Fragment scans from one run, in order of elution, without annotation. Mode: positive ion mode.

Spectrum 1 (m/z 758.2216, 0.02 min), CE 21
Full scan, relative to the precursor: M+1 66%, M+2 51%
149.045 (67)
167.055 (54)
221.085 (64)
225.043 (43)
239.095 (57)
281.051 (121)
299.062 (289)
341.017 (81)
355.070 (155)
359.029 (130)
415.037 (161)
429.089 (83)
503.107 (92)
758.221 (999)

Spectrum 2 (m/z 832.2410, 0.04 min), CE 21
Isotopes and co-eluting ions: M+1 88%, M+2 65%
87.045 (49)
149.045 (63)
221.085 (119)
225.043 (57)
239.095 (93)
281.050 (84)
299.062 (185)
355.070 (600)
365.085 (46)
373.079 (48)
429.089 (80)
542.507 (43)
734.822 (51)
832.239 (999)

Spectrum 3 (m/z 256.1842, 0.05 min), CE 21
52.039 (15)
146.887 (17)
189.013 (17)
194.009 (138)
203.085 (60)
256.184 (999)

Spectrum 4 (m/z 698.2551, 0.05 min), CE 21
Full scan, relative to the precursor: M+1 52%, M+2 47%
149.045 (245)
221.084 (339)
225.044 (173)
239.095 (171)
250.884 (159)
261.763 (144)
295.103 (445)
369.122 (286)
505.207 (172)
698.258 (999)

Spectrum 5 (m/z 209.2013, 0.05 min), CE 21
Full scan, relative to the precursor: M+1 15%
61.916 (22)
84.868 (20)
117.090 (20)
149.023 (56)
190.140 (22)
191.180 (23)
209.201 (999)

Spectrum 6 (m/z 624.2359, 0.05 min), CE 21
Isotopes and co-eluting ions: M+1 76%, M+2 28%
136.972 (416)
146.971 (417)
221.084 (902)
231.771 (388)
234.833 (385)
295.103 (999)
365.949 (477)
477.194 (448)
498.592 (382)
535.216 (396)
624.235 (659)

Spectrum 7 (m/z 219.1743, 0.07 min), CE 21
61.032 (46)
76.089 (47)
81.100 (45)
92.125 (52)
206.005 (50)
219.174 (999)

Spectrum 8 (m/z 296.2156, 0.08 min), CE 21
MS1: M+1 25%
52.951 (65)
58.992 (62)
90.977 (170)
107.867 (66)
125.107 (286)
146.921 (64)
154.044 (64)
163.950 (61)
207.186 (504)
296.215 (999)

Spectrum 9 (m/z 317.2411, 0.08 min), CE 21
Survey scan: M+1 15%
55.991 (296)
69.013 (312)
70.969 (334)
75.075 (303)
85.006 (389)
102.128 (999)
108.020 (324)
159.163 (294)
198.077 (315)
198.788 (363)
201.809 (290)
241.844 (286)
260.964 (325)
299.161 (507)

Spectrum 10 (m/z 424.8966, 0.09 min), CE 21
53.994 (127)
60.060 (134)
82.951 (152)
158.964 (666)
203.085 (999)
276.003 (152)
288.923 (166)
391.854 (129)
424.896 (383)

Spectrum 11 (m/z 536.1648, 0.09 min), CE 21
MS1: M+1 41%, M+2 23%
85.949 (338)
299.061 (759)
396.469 (341)
536.166 (999)

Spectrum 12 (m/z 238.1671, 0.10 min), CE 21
113.048 (63)
125.845 (65)
131.086 (231)
132.089 (263)
133.833 (52)
202.078 (425)
203.085 (71)
238.167 (999)

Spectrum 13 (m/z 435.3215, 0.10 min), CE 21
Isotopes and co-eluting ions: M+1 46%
69.901 (122)
202.078 (999)
337.068 (133)

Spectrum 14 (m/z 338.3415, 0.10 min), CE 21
68.022 (99)
113.975 (106)
143.061 (102)
202.078 (773)
209.780 (117)
226.946 (112)
256.263 (124)
313.277 (121)
338.342 (999)

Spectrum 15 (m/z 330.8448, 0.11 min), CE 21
50.972 (134)
51.948 (141)
100.014 (164)
103.117 (143)
183.994 (161)
202.078 (999)
311.187 (174)

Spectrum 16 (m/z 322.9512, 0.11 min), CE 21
51.527 (123)
68.067 (151)
107.765 (136)
153.610 (150)
186.364 (127)
194.364 (147)
202.078 (999)
285.517 (142)

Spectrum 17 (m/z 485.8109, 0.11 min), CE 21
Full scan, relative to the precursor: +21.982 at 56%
58.890 (194)
68.933 (165)
88.009 (168)
180.156 (204)
202.078 (999)
276.960 (205)
290.108 (216)
328.802 (169)
372.245 (173)
406.287 (175)

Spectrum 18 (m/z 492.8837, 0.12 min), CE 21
54.918 (74)
102.128 (999)
134.002 (80)
158.964 (94)
201.080 (91)
202.077 (503)
203.083 (72)
217.796 (71)

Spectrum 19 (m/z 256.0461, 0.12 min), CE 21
57.888 (66)
67.957 (77)
92.905 (81)
194.009 (625)
202.078 (411)
218.073 (83)
256.046 (999)

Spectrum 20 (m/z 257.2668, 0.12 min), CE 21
115.135 (78)
118.114 (78)
129.010 (91)
195.012 (87)
202.078 (621)
210.129 (83)
257.267 (999)

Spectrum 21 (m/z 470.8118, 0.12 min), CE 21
74.882 (143)
86.090 (137)
176.804 (154)
189.015 (157)
202.077 (999)
203.084 (146)
228.784 (147)
344.351 (150)

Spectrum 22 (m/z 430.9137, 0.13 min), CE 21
98.984 (629)
158.964 (905)
202.077 (999)
208.953 (323)
358.949 (215)
368.225 (202)
421.703 (199)

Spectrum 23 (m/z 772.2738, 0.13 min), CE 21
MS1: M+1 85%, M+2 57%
94.864 (527)
122.906 (590)
173.908 (529)
238.150 (553)
295.103 (752)
295.200 (552)
607.057 (649)
625.026 (630)
641.718 (541)
772.269 (999)

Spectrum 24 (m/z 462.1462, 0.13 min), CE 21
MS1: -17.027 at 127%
83.021 (147)
83.904 (150)
93.049 (152)
139.879 (139)
202.078 (999)
220.143 (152)
268.326 (158)
396.372 (159)

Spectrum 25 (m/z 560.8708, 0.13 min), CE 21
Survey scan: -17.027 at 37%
158.964 (249)
202.078 (999)
203.082 (249)
212.893 (176)
299.949 (184)
305.042 (198)
390.800 (202)
426.326 (186)

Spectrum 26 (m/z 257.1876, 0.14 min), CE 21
62.086 (105)
154.061 (116)
193.002 (113)
195.013 (140)
202.078 (789)
203.084 (144)
257.188 (999)

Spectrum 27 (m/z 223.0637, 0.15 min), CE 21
149.024 (175)
185.963 (143)
223.064 (999)

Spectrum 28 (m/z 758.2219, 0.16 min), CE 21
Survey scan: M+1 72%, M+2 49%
149.045 (57)
221.084 (52)
225.044 (44)
239.095 (114)
281.051 (68)
299.062 (285)
341.018 (52)
355.070 (103)
359.029 (154)
415.037 (134)
429.087 (159)
503.108 (106)
735.772 (23)
758.221 (999)

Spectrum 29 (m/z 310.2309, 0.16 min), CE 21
50.006 (182)
89.882 (225)
103.013 (167)
125.107 (382)
128.885 (204)
193.885 (185)
207.186 (570)
310.231 (999)

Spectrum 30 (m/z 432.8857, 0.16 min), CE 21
73.035 (502)
98.984 (999)
109.870 (545)
149.022 (533)
151.087 (525)
247.882 (507)
338.863 (486)
429.303 (546)
432.885 (936)

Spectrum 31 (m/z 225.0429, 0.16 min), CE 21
58.079 (366)
61.918 (401)
80.893 (382)
100.112 (999)
102.128 (692)

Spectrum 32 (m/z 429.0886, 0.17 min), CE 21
98.984 (228)
115.882 (104)
148.082 (122)
193.159 (123)
203.085 (999)
252.013 (101)
326.998 (101)
341.018 (140)
359.028 (190)
429.086 (541)

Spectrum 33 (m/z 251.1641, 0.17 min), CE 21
59.923 (201)
98.984 (420)
197.168 (236)
223.076 (344)
251.164 (999)

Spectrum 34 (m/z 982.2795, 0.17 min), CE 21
121.986 (359)
168.121 (319)
451.543 (383)
982.273 (999)

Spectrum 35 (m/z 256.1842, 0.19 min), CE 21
51.046 (17)
138.999 (16)
170.869 (16)
179.908 (15)
194.009 (141)
256.184 (999)

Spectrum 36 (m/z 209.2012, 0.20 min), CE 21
107.086 (25)
149.023 (30)
184.081 (24)
209.201 (999)

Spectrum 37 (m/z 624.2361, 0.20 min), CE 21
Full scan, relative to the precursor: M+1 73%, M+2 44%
72.936 (223)
92.891 (229)
100.913 (216)
138.017 (236)
194.890 (222)
199.143 (236)
203.086 (999)
221.084 (283)
239.095 (388)
276.016 (240)
295.103 (409)
344.841 (247)
369.120 (218)
624.236 (639)

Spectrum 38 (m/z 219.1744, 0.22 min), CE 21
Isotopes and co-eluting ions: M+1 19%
70.919 (55)
91.048 (60)
153.913 (66)
211.177 (54)
215.072 (59)
219.174 (999)

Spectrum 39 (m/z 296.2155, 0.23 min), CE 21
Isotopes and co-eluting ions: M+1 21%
61.964 (50)
72.930 (47)
75.891 (47)
82.061 (49)
90.977 (155)
123.851 (58)
125.107 (184)
137.910 (59)
207.186 (412)
235.835 (55)
244.081 (48)
296.215 (999)

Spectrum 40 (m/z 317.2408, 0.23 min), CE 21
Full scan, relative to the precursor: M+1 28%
88.891 (137)
90.010 (128)
102.128 (366)
203.085 (999)
257.846 (134)
299.162 (170)

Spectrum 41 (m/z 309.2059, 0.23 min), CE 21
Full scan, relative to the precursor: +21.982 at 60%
54.267 (400)
55.234 (370)
67.041 (409)
83.410 (413)
84.167 (352)
97.688 (367)
101.240 (368)
113.370 (508)
208.233 (425)
238.658 (417)
284.517 (386)
309.205 (999)

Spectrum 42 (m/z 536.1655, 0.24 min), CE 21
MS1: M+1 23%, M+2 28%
79.982 (355)
139.015 (460)
160.894 (342)
223.894 (392)
233.980 (379)
250.077 (360)
281.052 (420)
296.916 (452)
299.062 (999)
302.890 (395)
355.881 (330)
440.385 (437)
520.276 (367)
536.166 (599)

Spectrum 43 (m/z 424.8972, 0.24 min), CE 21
158.964 (304)
203.085 (999)
227.197 (112)
279.853 (105)
321.071 (129)
421.655 (121)
424.896 (216)

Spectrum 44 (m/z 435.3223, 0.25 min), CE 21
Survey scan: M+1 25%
98.984 (999)
99.030 (661)
158.903 (769)
181.130 (597)
242.925 (702)

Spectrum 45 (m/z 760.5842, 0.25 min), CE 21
149.045 (510)
184.073 (325)
221.084 (290)
281.051 (371)
299.062 (999)
301.059 (357)
355.071 (500)
357.067 (479)
359.028 (295)
361.027 (273)
417.035 (516)
431.087 (420)
505.108 (381)
760.584 (370)

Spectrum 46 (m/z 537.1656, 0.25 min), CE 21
78.969 (515)
149.046 (544)
215.208 (502)
467.156 (592)
519.072 (541)
537.167 (999)

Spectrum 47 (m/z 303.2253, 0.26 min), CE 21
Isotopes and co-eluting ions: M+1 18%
65.939 (819)
102.128 (999)
106.147 (731)
135.987 (814)
214.771 (806)

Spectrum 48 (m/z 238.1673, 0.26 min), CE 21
51.978 (53)
61.039 (54)
131.086 (251)
132.089 (151)
170.149 (57)
182.081 (70)
203.085 (492)
223.144 (64)
238.167 (999)

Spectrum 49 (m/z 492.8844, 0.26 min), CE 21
59.375 (70)
67.648 (71)
72.864 (92)
75.217 (73)
76.368 (78)
78.675 (78)
95.559 (85)
102.128 (999)
158.964 (188)
275.806 (84)

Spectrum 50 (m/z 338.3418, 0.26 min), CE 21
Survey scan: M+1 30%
95.950 (135)
167.994 (115)
203.085 (999)
338.342 (985)

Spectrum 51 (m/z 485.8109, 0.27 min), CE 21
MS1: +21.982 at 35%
54.077 (147)
72.036 (145)
203.086 (999)
449.123 (214)

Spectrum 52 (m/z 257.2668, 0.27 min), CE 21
203.085 (538)
257.267 (999)

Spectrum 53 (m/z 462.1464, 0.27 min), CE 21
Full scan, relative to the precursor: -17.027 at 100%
54.963 (999)
158.191 (831)
162.122 (865)
204.170 (926)
214.253 (975)
415.502 (913)

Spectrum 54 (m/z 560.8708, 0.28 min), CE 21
184.894 (814)
202.096 (966)
310.216 (999)
424.896 (879)
508.736 (767)
547.080 (770)

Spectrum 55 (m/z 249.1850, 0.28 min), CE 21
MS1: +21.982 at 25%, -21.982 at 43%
58.924 (186)
62.995 (186)
92.020 (170)
109.151 (168)
114.087 (192)
223.964 (191)
249.184 (999)

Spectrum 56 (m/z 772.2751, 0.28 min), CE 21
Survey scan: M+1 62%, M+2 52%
162.144 (408)
239.096 (618)
383.394 (539)
551.741 (400)
564.403 (433)
625.033 (466)
772.271 (999)

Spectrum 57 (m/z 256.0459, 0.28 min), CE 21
69.961 (83)
158.132 (90)
194.009 (650)
256.046 (999)

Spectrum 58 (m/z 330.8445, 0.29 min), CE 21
63.464 (819)
70.216 (921)
79.992 (804)
84.601 (823)
99.410 (839)
101.173 (999)
119.746 (840)
133.227 (866)
137.755 (958)
141.451 (825)
175.478 (825)
201.937 (769)
242.498 (837)

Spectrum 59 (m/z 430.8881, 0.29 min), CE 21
90.022 (141)
98.984 (463)
109.061 (161)
133.931 (173)
158.964 (454)
199.844 (179)
203.085 (999)

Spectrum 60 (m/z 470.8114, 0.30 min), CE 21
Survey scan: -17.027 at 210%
149.182 (142)
203.086 (999)
286.845 (121)
294.017 (122)
296.100 (129)
460.506 (145)

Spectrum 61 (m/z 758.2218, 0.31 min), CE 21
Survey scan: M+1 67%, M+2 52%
167.055 (64)
203.086 (156)
221.085 (39)
225.043 (60)
239.095 (63)
281.050 (126)
299.062 (341)
341.018 (35)
355.071 (159)
359.029 (171)
415.037 (160)
429.090 (125)
503.110 (108)
758.222 (999)

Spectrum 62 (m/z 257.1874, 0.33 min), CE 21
69.908 (96)
84.879 (109)
92.996 (106)
93.011 (115)
93.861 (98)
202.078 (699)
203.084 (107)
257.188 (999)

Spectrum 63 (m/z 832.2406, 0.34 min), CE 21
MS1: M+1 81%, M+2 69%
116.954 (44)
149.045 (60)
202.078 (172)
221.084 (94)
225.044 (46)
239.095 (65)
281.051 (73)
299.061 (135)
355.070 (441)
359.028 (124)
415.038 (71)
429.087 (65)
489.801 (41)
832.240 (999)

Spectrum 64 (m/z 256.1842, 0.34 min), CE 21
78.943 (19)
194.009 (107)
202.078 (100)
203.084 (18)
256.184 (999)

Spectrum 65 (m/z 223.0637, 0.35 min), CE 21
87.982 (171)
91.008 (172)
149.023 (377)
149.059 (208)
202.078 (962)
223.063 (999)

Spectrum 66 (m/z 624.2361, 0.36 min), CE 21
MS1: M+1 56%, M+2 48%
67.056 (432)
221.084 (999)
225.043 (537)
295.104 (517)
411.128 (490)
489.332 (421)
624.235 (798)

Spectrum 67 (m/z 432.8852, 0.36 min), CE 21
56.909 (115)
98.984 (308)
203.085 (999)
208.953 (142)
432.885 (157)

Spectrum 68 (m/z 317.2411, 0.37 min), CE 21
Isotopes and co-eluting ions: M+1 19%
102.128 (999)
130.072 (221)
146.903 (219)
298.083 (243)

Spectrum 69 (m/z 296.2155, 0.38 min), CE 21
90.977 (182)
111.872 (65)
125.107 (240)
207.186 (339)
296.215 (999)

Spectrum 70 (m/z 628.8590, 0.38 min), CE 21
76.003 (808)
136.057 (707)
140.021 (887)
158.964 (784)
170.892 (999)
199.013 (804)
408.707 (935)
473.692 (806)
542.187 (897)

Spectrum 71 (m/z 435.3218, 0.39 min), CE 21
71.455 (919)
83.188 (860)
91.207 (882)
100.657 (999)
109.346 (886)
127.396 (870)
127.584 (920)
147.652 (832)
162.357 (856)
165.935 (873)

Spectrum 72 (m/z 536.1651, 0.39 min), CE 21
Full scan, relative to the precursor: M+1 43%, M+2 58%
103.043 (224)
164.041 (225)
167.056 (244)
242.071 (260)
281.052 (292)
286.233 (216)
299.062 (619)
385.225 (217)
503.107 (264)
536.164 (999)

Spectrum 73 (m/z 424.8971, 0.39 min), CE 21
53.046 (172)
69.003 (170)
107.880 (145)
126.951 (185)
158.964 (574)
203.085 (999)
237.079 (204)
372.739 (161)
424.897 (433)

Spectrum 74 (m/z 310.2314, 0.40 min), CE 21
163.111 (145)
166.972 (167)
177.886 (172)
203.085 (994)
207.186 (403)
310.230 (999)

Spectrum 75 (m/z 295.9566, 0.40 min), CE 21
52.954 (165)
66.889 (147)
90.977 (380)
125.107 (424)
188.040 (169)
203.085 (999)
207.186 (849)
240.226 (143)
264.899 (154)
265.944 (149)

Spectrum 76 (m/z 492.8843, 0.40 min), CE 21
81.868 (82)
102.128 (999)
158.964 (156)
181.228 (75)
349.351 (90)
492.883 (104)

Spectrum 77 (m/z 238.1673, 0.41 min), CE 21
131.085 (147)
132.089 (122)
238.167 (999)

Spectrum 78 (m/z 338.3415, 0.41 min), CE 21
89.879 (113)
167.095 (95)
256.263 (109)
338.342 (999)

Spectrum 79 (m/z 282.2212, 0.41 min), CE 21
90.977 (244)
106.884 (169)
152.158 (158)
169.814 (164)
203.086 (999)
260.895 (174)
270.109 (163)
282.222 (896)

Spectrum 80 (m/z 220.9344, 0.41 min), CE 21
50.905 (282)
90.977 (999)
161.097 (279)
191.154 (289)

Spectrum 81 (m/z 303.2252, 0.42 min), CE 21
70.069 (326)
82.071 (302)
102.128 (999)
215.801 (411)

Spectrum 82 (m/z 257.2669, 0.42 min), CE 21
53.058 (90)
54.981 (94)
72.991 (124)
76.882 (108)
97.021 (95)
120.860 (107)
126.039 (102)
140.077 (104)
195.013 (156)
203.085 (621)
257.267 (999)

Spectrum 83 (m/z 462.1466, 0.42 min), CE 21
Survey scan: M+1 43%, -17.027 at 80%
53.897 (163)
93.036 (162)
121.152 (192)
124.121 (178)
161.858 (210)
203.086 (999)
273.128 (207)
313.038 (162)
360.385 (166)

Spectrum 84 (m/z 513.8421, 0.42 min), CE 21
75.084 (839)
143.950 (819)
180.050 (756)
180.194 (855)
189.931 (811)
288.933 (875)
304.085 (926)
319.034 (999)
354.892 (869)
369.705 (970)
372.015 (932)

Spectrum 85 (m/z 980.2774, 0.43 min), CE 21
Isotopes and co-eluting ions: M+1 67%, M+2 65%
263.046 (669)
301.961 (702)
351.832 (735)
354.207 (753)
408.118 (639)
980.273 (999)

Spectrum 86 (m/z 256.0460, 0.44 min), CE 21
103.908 (84)
194.009 (713)
240.752 (99)
256.046 (999)

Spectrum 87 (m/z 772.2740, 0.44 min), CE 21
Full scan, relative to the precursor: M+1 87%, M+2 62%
82.961 (196)
184.073 (188)
203.085 (999)
216.131 (175)
772.278 (444)

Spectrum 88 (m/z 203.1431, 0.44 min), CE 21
47.956 (152)
49.067 (149)
161.096 (211)
173.966 (172)
203.143 (999)

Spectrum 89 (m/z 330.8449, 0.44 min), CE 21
61.930 (166)
144.889 (180)
181.105 (158)
203.085 (999)
213.999 (162)
330.845 (452)

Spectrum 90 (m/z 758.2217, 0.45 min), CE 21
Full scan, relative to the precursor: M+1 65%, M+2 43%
149.045 (90)
167.055 (59)
225.043 (68)
239.095 (62)
281.051 (128)
299.062 (331)
341.018 (70)
344.976 (50)
355.070 (164)
359.029 (177)
415.036 (173)
429.089 (192)
503.105 (111)
758.221 (999)

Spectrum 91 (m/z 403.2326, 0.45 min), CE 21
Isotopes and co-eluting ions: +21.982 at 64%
57.640 (999)
100.458 (856)
220.116 (903)
301.984 (933)

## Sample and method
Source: Homo sapiens; human cytomegalovirus
MS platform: Thermo Orbitrap Exploris 240
Study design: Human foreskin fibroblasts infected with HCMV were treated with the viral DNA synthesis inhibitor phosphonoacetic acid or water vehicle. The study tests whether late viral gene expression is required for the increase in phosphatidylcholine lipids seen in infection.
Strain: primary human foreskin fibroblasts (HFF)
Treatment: HCMV infection with vehicle (water)
Material: cultured primary fibroblast cells
Time: 72 hours post infection
Method: positive mode, reversed phase C18
Title: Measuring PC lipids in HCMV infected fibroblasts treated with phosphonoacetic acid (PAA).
